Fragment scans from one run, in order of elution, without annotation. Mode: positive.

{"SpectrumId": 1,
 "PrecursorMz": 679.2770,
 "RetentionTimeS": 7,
 "peak_list": {"365.1360": 100, "366.1375": 29, "337.1029": 28, "338.1157": 6, "513.2054": 5, "617.8163": 4, "282.0866": 4, "590.4667": 4, "437.3552": 4, "337.1528": 4}}

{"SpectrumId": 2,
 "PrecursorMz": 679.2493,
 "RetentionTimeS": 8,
 "peak_list": {"365.1348": 100, "337.1084": 27, "366.1344": 18, "338.1030": 8, "622.0389": 6, "623.8707": 4, "233.0787": 4, "498.8581": 4}}

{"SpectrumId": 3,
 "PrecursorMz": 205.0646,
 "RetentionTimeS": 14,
 "peak_list": {"205.0662": 100, "203.0509": 30, "129.0184": 3, "145.0326": 3, "183.0527": 3, "185.0286": 3, "122.9200": 2, "139.0286": 2, "201.0257": 2, "102.0508": 2, "186.0401": 2, "174.0475": 2, "172.0965": 2, "156.1004": 2, "165.0024": 2, "186.0795": 2, "143.0022": 2, "178.0002": 2}}

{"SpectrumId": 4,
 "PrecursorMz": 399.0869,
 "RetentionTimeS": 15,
 "peak_list": {"219.0256": 100, "217.0664": 17, "203.0520": 12, "249.0504": 5, "337.1068": 5, "249.0295": 5, "263.0625": 5, "397.0730": 4, "221.0426": 4}}

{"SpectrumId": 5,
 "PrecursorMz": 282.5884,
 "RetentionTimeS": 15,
 "peak_list": {"192.0542": 100, "183.0500": 37, "193.0526": 18, "174.0437": 10, "200.0435": 9, "191.0397": 7, "184.0494": 6, "281.0726": 6, "153.0369": 5, "147.0391": 5, "127.0378": 5, "201.0571": 5, "272.0653": 5, "155.0176": 4, "263.0574": 4, "162.0473": 4, "156.0406": 4}}

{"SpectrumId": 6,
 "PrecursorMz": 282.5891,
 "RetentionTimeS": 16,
 "peak_list": {"192.0547": 100, "183.0509": 30, "193.0551": 17, "200.0434": 14, "185.0306": 8, "174.0429": 7, "153.0405": 7, "173.0302": 6, "184.0518": 6, "203.0383": 6, "155.0278": 5, "281.0731": 5, "162.0444": 4}}

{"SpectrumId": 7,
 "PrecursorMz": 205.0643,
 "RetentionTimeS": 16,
 "peak_list": {"205.0650": 100, "203.0515": 47, "186.1095": 7, "185.0353": 6, "148.0202": 5, "85.0226": 4, "138.0495": 4, "191.8572": 4, "127.0356": 3, "112.0822": 3, "192.7725": 3, "127.0498": 3, "149.0278": 3, "159.0792": 3, "182.9959": 3, "192.0311": 3, "170.9953": 3, "112.0653": 3}}

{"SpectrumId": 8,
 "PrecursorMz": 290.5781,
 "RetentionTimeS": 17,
 "peak_list": {"200.0437": 100, "191.0393": 16, "209.0478": 15, "155.0262": 7}}

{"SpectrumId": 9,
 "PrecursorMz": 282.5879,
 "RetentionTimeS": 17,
 "peak_list": {"192.0542": 100, "183.0490": 44, "200.0444": 19, "281.0738": 17, "193.0569": 17, "191.0378": 15, "165.0388": 12, "201.0571": 10, "184.0483": 10, "174.0444": 9, "153.0368": 8, "127.0397": 8, "147.0391": 7, "156.0318": 6, "263.0630": 6, "162.0394": 6, "173.0278": 6, "145.0485": 5}}

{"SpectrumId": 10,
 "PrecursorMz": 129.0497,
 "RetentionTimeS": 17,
 "peak_list": {"129.0498": 100, "84.0771": 6, "112.0904": 5, "112.0347": 4, "113.9624": 4, "84.0497": 3, "110.9736": 3, "120.0210": 3, "84.0283": 3, "104.9703": 3, "110.0272": 3}}

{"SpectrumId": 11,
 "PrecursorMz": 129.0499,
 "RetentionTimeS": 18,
 "peak_list": {"129.0491": 100, "84.0429": 15, "112.0804": 11, "108.0211": 7, "117.0343": 6, "111.0297": 6, "101.0187": 5, "83.0409": 5, "84.0782": 4}}

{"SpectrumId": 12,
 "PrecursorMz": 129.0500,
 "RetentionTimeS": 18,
 "peak_list": {"129.0489": 100, "84.0378": 12, "112.0806": 5, "88.9457": 4, "103.0232": 3, "85.0111": 3, "110.0101": 3, "106.0287": 3, "114.0051": 2, "113.0898": 2, "84.0766": 2, "86.1022": 2, "100.0398": 2, "100.9872": 2}}

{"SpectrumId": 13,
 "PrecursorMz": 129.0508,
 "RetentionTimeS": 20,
 "peak_list": {"129.0508": 100, "112.0844": 31, "84.0414": 22, "84.0764": 16, "117.0185": 7, "105.0585": 6, "84.0059": 4, "104.9640": 3, "111.0434": 3}}

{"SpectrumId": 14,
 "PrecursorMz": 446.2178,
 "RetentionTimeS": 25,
 "peak_list": {"132.0989": 100, "133.1016": 22, "86.0930": 17, "337.0947": 14, "199.0162": 11, "149.0583": 9, "338.1052": 9, "299.0977": 9, "271.0846": 8, "130.0958": 8, "292.0366": 8, "269.0161": 8, "190.0555": 8, "216.9687": 8, "270.0695": 7, "298.9690": 7, "310.8791": 7, "359.1390": 7}}

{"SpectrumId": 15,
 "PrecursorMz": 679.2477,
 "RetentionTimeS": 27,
 "peak_list": {"365.1345": 100, "337.1091": 73, "366.1409": 34, "338.1134": 22, "367.1413": 11, "490.1448": 8, "370.9197": 6, "237.0455": 6, "622.0291": 6, "676.2684": 6, "430.9885": 6, "421.0742": 6, "363.2087": 5, "337.2025": 5, "409.9689": 5, "440.5329": 5, "486.0704": 5, "470.0883": 4}}

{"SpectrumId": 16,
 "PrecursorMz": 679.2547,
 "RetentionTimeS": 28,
 "peak_list": {"365.1366": 100, "337.1035": 62, "366.1432": 38, "338.1124": 22, "480.9923": 9, "512.1141": 9, "454.9999": 8, "459.9836": 8, "336.9807": 8, "539.0291": 8, "211.0456": 7, "353.0754": 7, "365.2243": 7, "127.0399": 7, "380.0691": 7, "473.1094": 7, "492.0822": 7, "359.0257": 7}}

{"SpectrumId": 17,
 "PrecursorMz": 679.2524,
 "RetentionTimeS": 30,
 "peak_list": {"365.1395": 100, "337.1047": 48, "366.1397": 27, "338.1115": 19, "367.1428": 10, "339.1125": 7, "528.1238": 4, "527.8918": 4, "253.9928": 4, "345.0346": 4}}

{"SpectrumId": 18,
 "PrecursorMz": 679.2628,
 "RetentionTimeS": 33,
 "peak_list": {"365.1385": 100, "337.1011": 67, "366.1416": 22, "338.1063": 12, "365.1865": 10, "372.0393": 8, "273.0955": 8, "392.9914": 8, "471.4997": 7, "339.1061": 6, "163.0720": 6, "586.0958": 5, "530.9020": 5, "571.9926": 5, "535.1558": 5, "542.9607": 5, "420.9946": 5, "558.1177": 5}}

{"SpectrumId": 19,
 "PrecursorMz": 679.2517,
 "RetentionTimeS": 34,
 "peak_list": {"365.1364": 100, "337.1059": 43, "338.1101": 12, "366.1377": 8, "363.1991": 6, "337.0476": 5, "361.0297": 4, "365.1985": 4, "439.9865": 4}}

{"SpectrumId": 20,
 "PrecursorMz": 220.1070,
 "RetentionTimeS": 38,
 "peak_list": {"176.1169": 100, "95.0578": 15, "105.0292": 10, "94.0697": 9, "157.0374": 8, "196.0467": 8, "124.0423": 7, "167.0411": 7, "201.0583": 7, "192.9751": 6, "137.0559": 6, "193.0038": 5, "214.9756": 5, "134.0938": 5, "209.0688": 5, "156.9550": 5, "191.0184": 5, "132.0786": 4}}

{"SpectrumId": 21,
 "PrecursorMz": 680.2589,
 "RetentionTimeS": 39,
 "peak_list": {"365.1396": 100, "337.1025": 69, "366.1411": 22, "365.1001": 11, "338.1081": 5, "431.0346": 5, "367.1411": 5, "480.0527": 5}}

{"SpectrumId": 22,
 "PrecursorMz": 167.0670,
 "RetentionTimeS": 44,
 "peak_list": {"167.0688": 100, "84.9570": 27, "145.0310": 12, "120.0703": 10, "122.0569": 9, "143.9939": 9, "97.9854": 9, "154.0037": 9, "125.9807": 8, "106.0321": 8, "121.0825": 8, "155.0000": 8, "165.0566": 8, "162.0022": 7}}

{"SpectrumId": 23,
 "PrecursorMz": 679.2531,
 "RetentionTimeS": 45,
 "peak_list": {"365.1355": 100, "337.1053": 50, "366.1402": 44, "338.1142": 13, "426.9527": 6, "336.8351": 5, "337.2244": 5, "363.1837": 4}}

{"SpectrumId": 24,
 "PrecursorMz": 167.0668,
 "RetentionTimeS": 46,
 "peak_list": {"167.0667": 100, "84.9554": 39, "155.0151": 9, "102.9700": 8, "95.0815": 7, "149.0923": 7, "138.0414": 6, "143.9950": 6, "125.9849": 5}}

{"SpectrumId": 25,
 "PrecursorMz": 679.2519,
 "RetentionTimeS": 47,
 "peak_list": {"365.1379": 100, "337.1051": 74, "366.1417": 29, "579.1942": 6, "531.0530": 6, "456.5216": 6, "544.4433": 6, "633.4802": 5, "392.0802": 5, "325.2141": 5, "551.1601": 5, "486.1018": 4, "565.9866": 4}}

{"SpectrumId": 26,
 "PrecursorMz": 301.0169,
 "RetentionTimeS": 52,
 "peak_list": {"221.0579": 100, "223.0565": 20, "157.0838": 19, "186.0860": 19, "185.0872": 16, "222.0617": 12, "230.0685": 10, "169.0548": 9, "163.0305": 8, "164.9796": 8, "210.9032": 7, "227.0821": 7, "257.0433": 7, "196.1050": 7, "279.0112": 7, "247.0143": 6, "255.9704": 6, "224.7949": 5}}

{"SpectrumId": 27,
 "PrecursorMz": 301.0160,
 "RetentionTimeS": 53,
 "peak_list": {"221.0596": 100, "186.0887": 28, "223.0561": 18, "204.0322": 13, "187.0920": 11, "185.0842": 11, "226.9671": 9, "201.0376": 8, "191.0336": 7, "222.0657": 7, "155.1078": 6, "194.9611": 6, "273.0678": 6, "181.0456": 6, "183.0611": 6, "205.0843": 6, "157.0519": 5, "164.0396": 5}}

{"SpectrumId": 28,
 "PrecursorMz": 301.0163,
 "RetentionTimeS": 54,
 "peak_list": {"221.0584": 100, "223.0556": 25, "157.0818": 14, "222.0619": 13, "301.0138": 10, "186.0869": 10, "204.0330": 8, "185.0838": 8, "186.1073": 5}}

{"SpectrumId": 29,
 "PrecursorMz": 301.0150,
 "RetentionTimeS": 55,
 "peak_list": {"221.0600": 100, "186.0887": 21, "223.0559": 13, "222.0622": 13, "157.0808": 6}}

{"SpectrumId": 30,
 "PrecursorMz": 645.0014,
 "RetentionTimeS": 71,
 "peak_list": {"337.1017": 100, "365.1252": 70, "519.4760": 66, "315.1236": 64, "368.9235": 58, "338.1122": 51, "532.0826": 51, "467.4886": 49, "383.1289": 47, "440.1000": 47, "460.1124": 43, "555.1005": 43, "553.2911": 41, "611.8960": 41, "381.9839": 40, "537.6259": 40, "316.1285": 38, "439.1086": 38}}

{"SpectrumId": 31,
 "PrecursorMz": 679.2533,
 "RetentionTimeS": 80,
 "peak_list": {"365.1375": 100, "337.1007": 68, "366.1467": 16, "485.0798": 7, "367.1456": 6, "83.0295": 6, "338.1102": 6, "381.2034": 5, "340.1226": 5, "275.1048": 5, "388.8559": 4, "467.0228": 4, "591.1139": 4, "307.0265": 4, "535.9994": 4, "578.8695": 4, "319.0616": 4, "466.0070": 4}}

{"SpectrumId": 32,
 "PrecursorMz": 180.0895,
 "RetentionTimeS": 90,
 "peak_list": {"171.0840": 100, "180.0900": 78, "143.1045": 18, "151.0670": 8, "139.9641": 6, "173.0792": 6, "97.0981": 5, "162.8010": 5, "109.0329": 4, "162.0577": 4, "162.0805": 4, "145.0088": 4}}

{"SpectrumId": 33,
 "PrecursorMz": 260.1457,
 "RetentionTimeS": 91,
 "peak_list": {"180.0896": 100, "171.0850": 92, "143.1059": 53, "105.0293": 12, "125.0965": 12, "217.0718": 12, "203.0006": 9, "181.1018": 8, "189.0322": 8, "175.0591": 7, "162.0820": 7, "191.0323": 7, "132.0990": 6, "245.1532": 6, "163.0301": 6, "233.0106": 6, "86.0903": 5, "157.0453": 5}}

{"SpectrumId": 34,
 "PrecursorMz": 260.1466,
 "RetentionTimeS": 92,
 "peak_list": {"180.0892": 100, "143.1061": 56, "171.0838": 51, "217.0737": 22, "189.0868": 14, "199.0631": 12, "222.1194": 12, "153.0744": 10, "128.9968": 9, "180.0487": 8, "107.0825": 8, "125.0197": 7, "237.0362": 7, "167.0012": 7, "243.0159": 7, "179.0867": 7, "181.0923": 7, "189.0422": 7}}

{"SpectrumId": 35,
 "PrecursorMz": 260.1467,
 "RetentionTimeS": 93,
 "peak_list": {"180.0897": 100, "171.0846": 47, "143.1039": 40, "217.0725": 11, "199.0649": 11, "125.0942": 9, "231.0928": 9, "241.1153": 7, "85.0598": 6, "143.0512": 6, "144.9554": 6, "107.0810": 5, "235.0862": 5, "128.9698": 5, "215.0337": 5, "222.0783": 5, "213.0750": 4, "137.0589": 4}}

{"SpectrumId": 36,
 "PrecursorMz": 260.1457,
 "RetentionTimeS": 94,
 "peak_list": {"180.0890": 100, "171.0839": 73, "143.1043": 54, "199.0631": 18, "243.0368": 12, "105.0325": 10, "191.0593": 10, "181.0931": 8, "218.0816": 7, "97.0578": 6, "181.0489": 6, "183.0718": 6, "179.0654": 6, "200.0713": 6, "217.0810": 5, "166.9718": 5, "205.0404": 5, "245.0778": 5}}

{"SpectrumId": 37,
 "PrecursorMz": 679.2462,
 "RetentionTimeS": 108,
 "peak_list": {"365.1341": 100, "366.1406": 48, "337.1049": 44, "338.1102": 16, "576.1118": 5, "297.0459": 5, "492.8288": 5, "413.2678": 5, "469.9919": 4, "627.6248": 4, "645.9071": 4}}

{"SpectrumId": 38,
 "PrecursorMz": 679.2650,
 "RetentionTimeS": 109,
 "peak_list": {"365.1368": 100, "337.1028": 54, "366.1380": 28, "338.1160": 13, "367.1458": 8, "223.0882": 6, "443.6516": 6, "450.1382": 6, "268.0451": 6, "453.0241": 5, "243.0986": 5, "544.0554": 5, "580.0759": 5, "521.0214": 5, "498.9928": 5, "509.9977": 5, "163.0771": 5, "478.8706": 5}}

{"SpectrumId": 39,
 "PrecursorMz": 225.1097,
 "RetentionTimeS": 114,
 "peak_list": {"225.1089": 100, "207.0901": 9, "183.0714": 9, "203.0551": 9, "194.0454": 8, "189.1267": 7, "83.0832": 6, "144.1017": 6, "182.9234": 6, "139.0349": 5, "179.0624": 5, "212.9803": 5}}

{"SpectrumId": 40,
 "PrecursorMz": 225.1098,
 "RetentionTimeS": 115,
 "peak_list": {"225.1102": 100, "221.0794": 12, "165.0899": 11, "195.0523": 11, "149.0874": 10, "178.0632": 10, "162.9941": 8, "165.1301": 8, "125.0496": 8, "105.0285": 7, "201.0686": 7, "136.9308": 6, "149.0499": 6, "116.0602": 5, "160.9969": 5, "182.9478": 5, "197.0833": 5}}

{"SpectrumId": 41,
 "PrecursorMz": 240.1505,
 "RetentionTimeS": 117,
 "peak_list": {"133.0846": 100, "89.0568": 90, "163.0735": 24, "177.1073": 18, "151.0884": 15, "122.0381": 13, "123.0750": 12, "105.0319": 11, "233.0820": 11, "168.0756": 10, "165.0905": 10, "229.0086": 10, "163.0379": 9, "136.1038": 9, "165.0531": 9, "167.9748": 9, "106.0364": 8, "179.0465": 8}}

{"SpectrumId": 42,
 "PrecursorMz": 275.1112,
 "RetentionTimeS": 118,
 "peak_list": {"275.1122": 100, "182.0608": 8, "265.1000": 8, "211.9307": 7, "255.0509": 6, "182.9497": 6, "194.0686": 6, "190.9997": 5, "170.0798": 4, "214.0796": 4, "231.0903": 4, "251.0153": 4}}

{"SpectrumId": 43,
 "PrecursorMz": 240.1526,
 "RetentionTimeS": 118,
 "peak_list": {"89.0559": 100, "133.0826": 52, "195.1578": 17, "197.0850": 12, "135.0847": 12, "202.0490": 11, "202.0835": 11, "125.0597": 10, "163.0672": 10, "161.0993": 9, "200.9737": 9, "223.0954": 8, "134.0846": 8, "165.0737": 8, "195.1218": 8, "204.0379": 8, "177.0806": 8, "177.1144": 7}}

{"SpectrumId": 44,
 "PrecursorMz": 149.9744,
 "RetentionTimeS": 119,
 "peak_list": {"149.9756": 100, "105.0330": 4, "104.9467": 2, "131.9995": 2, "132.9739": 2, "136.9459": 2, "138.0156": 2, "133.0653": 2, "106.0279": 2, "97.9843": 1}}

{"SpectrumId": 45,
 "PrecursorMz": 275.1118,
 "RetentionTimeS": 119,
 "peak_list": {"275.1131": 100, "259.1266": 12, "129.9728": 11, "221.0865": 10, "220.1197": 8, "253.0798": 8, "107.0819": 7, "196.0509": 7, "209.0392": 6, "163.9749": 6, "235.0494": 6, "179.1055": 5, "258.1653": 5, "205.0698": 5, "241.9504": 5, "245.0174": 5, "251.0845": 5, "256.0619": 5}}

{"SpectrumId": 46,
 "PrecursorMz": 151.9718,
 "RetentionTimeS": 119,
 "peak_list": {"151.9729": 100, "107.9598": 13, "138.0420": 9, "137.0602": 5}}

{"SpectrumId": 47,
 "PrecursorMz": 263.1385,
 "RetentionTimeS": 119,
 "peak_list": {"261.1319": 100, "263.1365": 56, "85.0612": 18, "144.0070": 11, "218.0186": 11, "175.0418": 10, "186.9958": 8, "180.0711": 7, "247.9973": 7, "244.9362": 6, "198.9947": 5}}

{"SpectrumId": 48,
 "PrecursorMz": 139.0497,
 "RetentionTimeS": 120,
 "peak_list": {"139.0475": 100, "117.0371": 18, "104.0273": 17, "116.0299": 11, "124.9895": 10, "126.0400": 10, "137.0585": 8}}

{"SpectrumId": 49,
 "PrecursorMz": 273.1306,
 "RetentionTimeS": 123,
 "peak_list": {"273.1335": 100, "215.0872": 36, "139.0341": 13, "271.1185": 10, "151.0363": 9, "183.0315": 9, "232.0402": 9, "260.9355": 8, "185.0247": 8, "253.0481": 7, "215.1407": 7, "240.0461": 7, "240.9987": 7, "202.1246": 6, "153.0910": 6, "170.1062": 6, "250.0152": 6, "193.9241": 6}}

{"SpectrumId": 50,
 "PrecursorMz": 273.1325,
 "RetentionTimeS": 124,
 "peak_list": {"273.1303": 100, "215.0868": 49, "139.0366": 27, "170.9994": 25, "231.0204": 14, "239.1343": 13, "189.0018": 12, "123.0404": 11, "241.0434": 11, "195.1676": 11, "174.0568": 10, "140.0384": 9, "175.9947": 9, "127.0380": 8, "184.0289": 8, "202.0628": 8, "240.0466": 8, "250.0261": 8}}

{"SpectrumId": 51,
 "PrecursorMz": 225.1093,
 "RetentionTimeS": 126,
 "peak_list": {"225.1094": 100, "192.0375": 4, "207.0973": 3, "194.0901": 2, "105.0336": 2, "183.0382": 1, "166.0899": 1, "195.0140": 1, "207.1353": 1, "222.0715": 1, "119.0832": 1, "178.0178": 1, "143.1063": 1, "217.0771": 1, "164.0544": 1, "166.0468": 1, "167.0024": 1, "180.0423": 1}}

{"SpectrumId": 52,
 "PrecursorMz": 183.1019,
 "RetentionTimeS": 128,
 "peak_list": {"183.0982": 100, "165.0863": 26, "125.0564": 23, "159.9689": 16, "137.0943": 14, "97.0585": 14, "93.0692": 13, "141.9548": 13, "168.0687": 12, "127.0725": 9, "141.0885": 9, "155.1048": 8, "112.9536": 8, "109.0990": 7, "95.0812": 7, "101.0557": 6, "137.1224": 5, "99.0458": 5}}

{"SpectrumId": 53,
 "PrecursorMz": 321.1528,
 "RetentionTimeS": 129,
 "peak_list": {"321.1532": 100, "303.1403": 34, "319.1347": 15, "304.1451": 8, "220.1155": 5, "277.0934": 5, "139.0358": 4, "319.1711": 4, "255.0657": 4, "144.1019": 4, "218.0378": 4, "150.9650": 3, "86.0855": 3, "181.0572": 3, "252.0476": 3, "201.0860": 3, "286.1757": 3, "133.0615": 3}}

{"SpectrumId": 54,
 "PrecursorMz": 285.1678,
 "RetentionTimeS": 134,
 "peak_list": {"285.1652": 100, "133.0830": 14, "202.0671": 12, "151.0704": 10, "179.0744": 8, "283.1725": 8, "239.1514": 8, "152.0739": 7, "253.0826": 7, "254.0844": 7, "181.0296": 6, "89.0536": 6, "144.1005": 6, "163.0751": 6, "283.1493": 6, "247.1501": 6, "251.0468": 6, "147.1133": 6}}

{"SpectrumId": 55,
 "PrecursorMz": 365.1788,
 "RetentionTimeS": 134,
 "peak_list": {"365.1774": 100, "347.1669": 39, "363.1634": 10, "348.1713": 7, "185.0786": 6, "321.1229": 6, "181.0522": 3, "347.2093": 3, "219.0664": 3, "277.0839": 2, "157.1227": 2, "235.0727": 2, "230.0954": 2, "345.1705": 2, "261.0701": 2, "213.0886": 2, "226.0727": 2, "303.1519": 2}}

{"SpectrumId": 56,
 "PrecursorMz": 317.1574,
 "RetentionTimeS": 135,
 "peak_list": {"149.0584": 100, "317.1591": 60, "259.1133": 52, "150.0591": 18, "263.0910": 5, "281.0986": 5, "105.0288": 5, "181.0873": 4, "219.0699": 4}}

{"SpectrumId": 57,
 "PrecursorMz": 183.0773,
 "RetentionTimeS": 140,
 "peak_list": {"183.0768": 100, "161.0621": 18, "159.9641": 8, "141.9584": 6, "95.0810": 6, "113.9653": 5, "131.9672": 5, "121.0609": 4, "173.0466": 4, "140.0650": 4, "151.0305": 4, "176.9772": 4, "120.9116": 4, "130.9640": 3, "166.0986": 3, "125.0556": 3, "123.0356": 3, "136.0825": 3}}

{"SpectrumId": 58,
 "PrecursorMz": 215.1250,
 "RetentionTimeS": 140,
 "peak_list": {"215.1289": 100, "85.0288": 10, "196.0457": 7, "199.0945": 6, "155.1074": 6, "181.0854": 5, "99.0404": 5, "179.0680": 5, "206.9592": 5, "127.0705": 5, "198.0255": 5, "198.1497": 5, "125.0866": 5, "192.0278": 4, "100.0734": 4, "192.0493": 4, "200.0107": 4, "121.0618": 4}}

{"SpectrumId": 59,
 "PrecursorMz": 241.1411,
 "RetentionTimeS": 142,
 "peak_list": {"241.1401": 100, "126.0499": 10, "113.0592": 7, "147.0760": 6, "212.0718": 4, "181.1288": 4, "224.1363": 4, "230.0543": 4, "212.1748": 4, "163.1111": 3, "205.1146": 3, "225.1577": 3, "233.0686": 3, "164.0810": 3, "175.0344": 3, "181.0842": 3, "165.0905": 3, "218.0907": 3}}

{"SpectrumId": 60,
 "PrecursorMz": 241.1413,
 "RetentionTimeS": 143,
 "peak_list": {"241.1409": 100, "223.1075": 9, "233.1121": 5, "140.0390": 5, "135.1111": 4, "153.0911": 4, "215.7833": 4, "85.0602": 4, "136.1151": 4, "171.0363": 4, "179.1056": 4, "213.0760": 4, "119.0837": 4, "141.0890": 4, "200.0909": 4, "123.0774": 3, "212.0251": 3, "210.0447": 3}}

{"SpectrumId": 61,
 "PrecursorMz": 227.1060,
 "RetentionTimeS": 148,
 "peak_list": {"227.1025": 100, "125.0909": 9, "191.1360": 9, "169.0886": 7, "210.1585": 7, "150.1021": 6, "186.0916": 6, "149.1086": 5, "153.0499": 5, "171.1410": 5, "119.0827": 5, "152.1182": 5, "161.0601": 5, "181.1246": 5, "209.1675": 5, "190.0425": 4, "129.0899": 4, "211.1222": 4}}

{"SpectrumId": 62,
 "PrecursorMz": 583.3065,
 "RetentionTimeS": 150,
 "peak_list": {"523.2727": 100, "267.1571": 89, "337.1006": 76, "338.1071": 43, "524.2725": 30, "268.1602": 28, "583.3055": 20, "181.0496": 17, "171.0965": 14, "339.1701": 12, "325.1645": 12, "365.1358": 11, "525.2739": 10, "323.1439": 9, "219.0617": 9, "327.1789": 9, "187.1041": 9, "341.1912": 9}}

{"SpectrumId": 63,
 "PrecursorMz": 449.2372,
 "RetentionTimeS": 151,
 "peak_list": {"449.2358": 100, "391.1917": 23, "273.0670": 12, "447.2246": 5, "177.0672": 4, "278.0790": 4, "283.1497": 4, "167.0632": 4, "271.1442": 4, "215.0368": 4, "239.1269": 4, "401.1677": 4, "236.1311": 3, "250.0784": 3, "96.9971": 3, "353.1849": 3, "164.1146": 3, "229.0789": 3}}

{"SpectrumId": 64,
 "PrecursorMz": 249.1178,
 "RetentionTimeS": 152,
 "peak_list": {"249.1164": 100, "190.0668": 4, "232.1004": 4, "221.1134": 3, "231.0562": 3, "203.0725": 3, "188.0775": 3, "128.0606": 3, "144.0580": 3, "177.0256": 3, "163.0308": 2, "173.1375": 2, "213.1135": 2, "239.0907": 2, "191.0918": 2, "155.0238": 2, "247.1668": 2, "218.1473": 2}}

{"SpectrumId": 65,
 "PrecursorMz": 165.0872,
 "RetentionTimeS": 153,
 "peak_list": {"165.0878": 100, "95.0450": 10, "157.1227": 10, "109.0482": 8, "143.0510": 8, "121.0261": 7, "123.0423": 7, "133.0652": 7, "162.0739": 7, "107.0405": 6, "93.0665": 6, "121.0987": 5, "120.0800": 5}}

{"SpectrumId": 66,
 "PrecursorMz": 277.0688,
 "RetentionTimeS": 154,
 "peak_list": {"277.0654": 100, "129.0504": 21, "237.0793": 9, "261.1461": 8, "195.0982": 8, "209.0511": 8, "152.0297": 7, "138.0305": 6, "232.0614": 6, "248.0727": 6, "179.0549": 6, "245.1575": 6, "229.0693": 6, "176.9406": 5, "208.1308": 5, "99.0394": 5, "239.0543": 5, "166.0531": 5}}

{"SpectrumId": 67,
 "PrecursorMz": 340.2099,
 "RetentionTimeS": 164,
 "peak_list": {"133.0838": 100, "89.0564": 94, "338.1084": 46, "102.0637": 44, "177.1112": 29, "124.0795": 29, "155.0971": 24, "80.0492": 16, "163.0761": 13, "199.1230": 11, "221.1381": 9, "181.0502": 7, "338.1680": 7, "337.1065": 6, "111.0713": 6, "146.0930": 6, "168.1049": 6, "267.1590": 6}}

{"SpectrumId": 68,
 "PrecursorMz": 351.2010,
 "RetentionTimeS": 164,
 "peak_list": {"310.0889": 100, "89.0561": 97, "133.0823": 94, "166.0898": 73, "177.1081": 68, "144.0746": 54, "167.0696": 30, "349.1609": 28, "333.1662": 27, "221.1380": 20, "90.0595": 18, "232.1310": 18, "237.0926": 18, "259.1126": 16, "149.0566": 15, "116.0723": 14, "229.0659": 14, "107.0657": 13}}

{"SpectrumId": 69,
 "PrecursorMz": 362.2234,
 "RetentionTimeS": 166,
 "peak_list": {"89.0557": 100, "133.0836": 73, "177.1118": 68, "155.0963": 27, "199.1253": 18, "124.0786": 14, "102.0614": 13, "134.0844": 13, "80.0494": 12, "175.0975": 11, "163.0747": 10, "111.0668": 8, "146.0951": 7, "360.1729": 7, "87.0403": 7, "221.1384": 7, "309.2040": 7, "167.0677": 6}}

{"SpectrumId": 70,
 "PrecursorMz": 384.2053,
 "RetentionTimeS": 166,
 "peak_list": {"384.2055": 100, "382.2011": 4, "381.7045": 4, "89.0558": 4, "133.0836": 3, "144.0739": 3, "177.1088": 2, "382.6936": 2, "149.0569": 2, "105.0293": 2, "105.0665": 2, "185.1132": 2, "87.0399": 2, "373.2133": 2, "382.2525": 2, "223.1312": 2, "254.1471": 1, "381.2011": 1}}

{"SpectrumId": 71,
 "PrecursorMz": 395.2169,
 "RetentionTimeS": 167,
 "peak_list": {"133.0831": 100, "89.0556": 81, "144.0751": 62, "188.1016": 45, "177.1094": 42, "166.0886": 36, "393.1902": 27, "210.1160": 26, "189.1076": 12, "221.1428": 10, "232.1275": 10, "124.0806": 10, "211.0884": 9, "199.1261": 9, "351.2049": 8, "393.2256": 7, "187.1062": 6, "200.1387": 6}}

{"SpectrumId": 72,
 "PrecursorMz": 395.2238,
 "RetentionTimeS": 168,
 "peak_list": {"133.0841": 100, "89.0558": 84, "166.0899": 83, "144.0754": 68, "177.1104": 49, "211.0943": 43, "188.1031": 38, "393.1905": 32, "210.1163": 32, "232.1284": 24, "221.1389": 23, "263.0789": 19, "87.0411": 14, "245.0695": 10, "254.1430": 10, "347.1669": 10, "211.1653": 10, "178.1126": 10}}

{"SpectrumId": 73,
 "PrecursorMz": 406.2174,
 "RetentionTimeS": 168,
 "peak_list": {"406.2178": 100, "272.1517": 18, "403.7105": 7, "89.0552": 6, "133.0833": 6, "404.1967": 5, "166.0880": 4, "177.1094": 4, "144.0728": 4, "173.0665": 3, "188.1013": 3, "395.2348": 2, "155.0958": 2, "87.0392": 2, "199.1260": 2, "387.1516": 2, "283.1734": 2, "389.1193": 1}}

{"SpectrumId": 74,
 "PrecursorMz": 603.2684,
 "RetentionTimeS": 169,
 "peak_list": {"415.1649": 100, "416.1680": 23, "245.0703": 12, "263.0804": 10, "227.0598": 5}}

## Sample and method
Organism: Homo sapiens
Instrument: maXis
Sample: clinical group: healthy; material: skin
Project: DrugMetabolism
MassIVE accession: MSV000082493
